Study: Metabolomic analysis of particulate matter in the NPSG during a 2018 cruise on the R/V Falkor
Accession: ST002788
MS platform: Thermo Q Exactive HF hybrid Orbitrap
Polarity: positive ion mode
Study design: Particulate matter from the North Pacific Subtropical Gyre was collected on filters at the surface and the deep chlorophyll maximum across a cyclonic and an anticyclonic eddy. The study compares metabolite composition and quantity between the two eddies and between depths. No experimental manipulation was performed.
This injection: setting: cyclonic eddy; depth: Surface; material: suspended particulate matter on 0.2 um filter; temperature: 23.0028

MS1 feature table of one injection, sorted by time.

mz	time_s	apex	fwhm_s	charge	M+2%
140.107	231	4.8e4	12	-	-
123.117	232	2.7e5	289	-	-
241.144	232	2.1e5	262	-	-
344.206	232	7.2e4	97	-	-
281.174	232	6.7e4	28	-	-
367.173	232	5.9e4	7	-	-
402.249	232	5.9e4	27	-	-
117.091	232	5.2e4	7	-	-
107.050	232	4.9e4	13	-	-
268.155	232	4.8e4	9	-	-
157.170	232	4.5e4	5	-	-
159.117	233	7.6e4	161	-	-
221.154	233	5.6e4	60	-	-
160.097	234	7.5e4	169	-	-
126.092	234	5.3e4	21	-	-
83.086	234	5.3e4	8	-	-
362.181	234	5.3e4	10	-	-
97.102	234	4.8e4	13	-	-
89.072	235	3.0e5	4	-	-
340.882	235	2.9e5	5	-	-
113.108	235	2.7e5	4	-	-
126.066	235	2.4e5	76	-	-
140.082	235	2.3e5	4	-	-
127.087	235	2.3e5	4	-	-
144.928	235	2.2e5	4	-	-
113.071	235	1.9e5	5	-	-
115.087	235	1.9e5	4	-	-
101.108	235	1.4e5	5	-	-
111.056	235	1.3e5	258	-	-
117.103	235	1.2e5	15	-	-
84.056	235	1.0e5	8	-	-
70.066	235	1.0e5	40	-	-
152.082	235	9.9e4	162	-	-
309.169	235	5.5e4	24	-	-
105.045	235	5.5e4	10	-	-
220.118	236	1.6e5	36	-	-
195.102	236	1.5e5	258	-	-
228.131	236	8.1e4	247	-	-
318.155	236	7.6e4	234	-	-
184.097	236	6.6e4	63	-	-
318.227	236	6.1e4	9	-	-
110.105	236	5.4e4	15	-	-
319.195	236	5.2e4	22	-	-
142.123	236	5.2e4	8	-	-
157.123	236	4.6e4	6	-	-
299.185	237	6.4e4	177	-	-
212.136	237	6.0e4	25	-	-
90.056	237	5.1e4	9	-	-
225.112	238	1.9e5	257	-	-
198.080	238	8.6e4	11	-	-
200.092	238	5.0e4	19	-	-
357.152	238	4.7e4	15	-	-
358.222	241	4.5e4	7	-	-
114.067	242	1.8e5	19	-	-
133.084	243	9.5e4	14	-	-
196.083	244	1.7e5	19	-	-
182.109	244	1.0e5	14	-	-
135.097	244	8.0e4	19	-	-
200.049	244	7.4e4	15	-	-
134.090	245	1.6e5	15	-	-
180.096	245	8.0e4	15	-	-
243.159	245	5.7e4	11	-	-
268.154	245	5.2e4	8	-	-
285.170	246	1.3e5	292	-	-
224.095	246	7.5e4	11	-	-
161.133	246	6.3e4	58	-	-
187.144	247	6.4e4	26	-	-
147.984	247	6.0e4	23	-	-
265.143	248	6.8e4	9	-	-
274.165	249	1.7e5	292	-	-
110.072	249	1.6e5	143	-	-
182.081	249	4.8e4	9	-	-
367.173	250	5.7e4	12	-	-
127.076	251	3.3e5	249	-	-
93.070	251	2.0e5	291	-	-
239.128	251	1.8e5	292	-	-
151.123	251	1.5e5	289	-	-
151.075	251	1.4e5	217	-	-
133.101	251	1.3e5	250	-	-
146.118	251	1.2e5	25	-	-
315.180	251	1.1e5	127	-	-
311.185	251	1.1e5	296	-	-
177.091	251	9.4e4	243	-	-
183.138	251	9.1e4	264	-	-
337.205	251	8.0e4	174	-	-
119.069	251	6.8e4	214	-	-
140.107	251	5.9e4	9	-	-
243.123	252	2.3e5	163	-	-
378.212	252	2.3e5	259	-	-
392.228	252	2.1e5	179	-	-
229.144	252	1.9e5	292	-	-
285.131	252	1.8e5	290	-	-
149.096	252	1.4e5	279	-	-
168.088	252	1.3e5	18	-	-
382.244	252	1.3e5	146	-	-
297.169	252	1.1e5	296	-	-
350.181	252	1.1e5	157	-	-
390.212	252	9.0e4	208	-	-
434.239	252	8.6e4	143	-	-
295.190	252	7.5e4	124	-	-
101.079	252	7.4e4	244	-	-
71.050	252	7.0e4	119	-	-
396.223	252	6.5e4	20	-	-
110.105	252	5.6e4	8	-	-
195.138	253	2.5e5	292	-	-
301.164	253	1.6e5	171	-	-
103.055	253	1.2e5	21	-	-
273.133	253	1.2e5	163	-	-
280.263	253	1.1e5	156	-	-
368.228	253	1.1e5	38	-	-
306.155	253	1.0e5	199	-	-
283.283	253	9.9e4	170	-	-
275.149	253	9.6e4	157	-	-
108.081	253	8.7e4	19	-	-
231.123	253	8.7e4	201	-	-
96.089	253	7.7e4	202	-	-
310.186	253	7.3e4	143	-	-
432.259	253	7.3e4	110	-	-
422.275	253	7.0e4	28	-	-
251.985	253	6.6e4	55	-	-
369.227	253	6.3e4	10	-	-
106.066	253	6.1e4	64	-	-
220.154	253	5.7e4	7	-	-
290.160	254	3.1e5	259	-	-
157.086	254	2.2e5	180	-	-
158.118	254	1.5e5	36	-	-
346.186	254	8.1e4	175	-	-
348.238	254	7.4e4	71	-	-
173.117	254	7.0e4	217	-	-
216.123	254	7.0e4	115	-	-
94.547	254	6.3e4	7	-	-
381.189	254	5.8e4	16	-	-
107.050	254	5.7e4	26	-	-
278.196	254	5.5e4	5	-	-
110.060	255	1.5e5	233	-	-
394.244	255	1.4e5	85	-	-
341.196	255	1.3e5	177	-	-
343.173	255	1.2e5	169	-	-
241.154	255	1.1e5	131	-	-
399.199	255	1.0e5	167	-	-
264.181	255	8.6e4	61	-	-
335.190	255	8.5e4	145	-	-
185.154	255	7.9e4	293	-	-
448.254	255	7.6e4	81	-	-
85.029	255	7.3e4	51	-	-
383.205	255	7.2e4	130	-	-
420.223	255	6.8e4	13	-	-
318.227	255	6.5e4	9	-	-
223.096	255	6.4e4	62	-	-
116.119	255	5.8e4	8	-	-
230.175	255	5.7e4	22	-	-
126.092	255	5.6e4	13	-	-
345.190	255	5.4e4	64	-	-
256.154	255	5.1e4	9	-	-
165.102	255	4.8e4	8	-	-
304.175	256	2.9e5	292	-	-
322.186	256	2.8e5	224	-	-
276.144	256	2.6e5	243	-	-
292.014	256	2.2e5	188	-	-
246.170	256	1.9e5	291	-	-
257.138	256	1.6e5	257	-	-
253.143	256	1.6e5	173	-	-
237.148	256	1.5e5	296	-	-
408.223	256	1.2e5	175	-	-
338.217	256	1.2e5	55	-	-
366.212	256	1.1e5	168	-	-
373.094	256	1.0e5	78	-	-
274.274	256	9.5e4	164	-	-
418.243	256	9.2e4	170	-	-
438.270	256	8.4e4	118	-	-
235.133	256	8.1e4	42	-	-
271.190	256	7.4e4	164	-	-
273.170	256	7.1e4	228	-	-
427.231	256	6.3e4	8	-	-
183.113	256	6.2e4	149	-	-
265.143	256	6.1e4	16	-	-
231.159	256	5.7e4	6	-	-
292.175	257	3.0e5	258	-	-
160.037	257	2.6e5	14	-	-
380.228	257	2.6e5	296	1	-
96.045	257	2.4e5	16	-	-
329.157	257	2.3e5	296	-	-
324.202	257	2.3e5	291	-	-
119.061	257	2.1e5	16	-	-
320.170	257	1.3e5	295	-	-
327.179	257	1.2e5	168	-	-
90.092	257	9.2e4	55	-	-
450.270	257	9.2e4	117	-	-
402.248	257	9.0e4	45	-	-
285.030	257	8.2e4	184	-	-
127.112	257	8.0e4	157	-	-
175.112	257	7.9e4	272	-	-
387.200	257	7.7e4	149	-	-
404.228	257	7.5e4	89	-	-
404.264	257	7.2e4	98	-	-
388.233	257	6.6e4	11	-	-
300.181	257	6.4e4	87	-	-
227.295	257	6.3e4	10	-	-
338.181	257	6.3e4	22	-	-
357.152	257	6.1e4	14	-	-
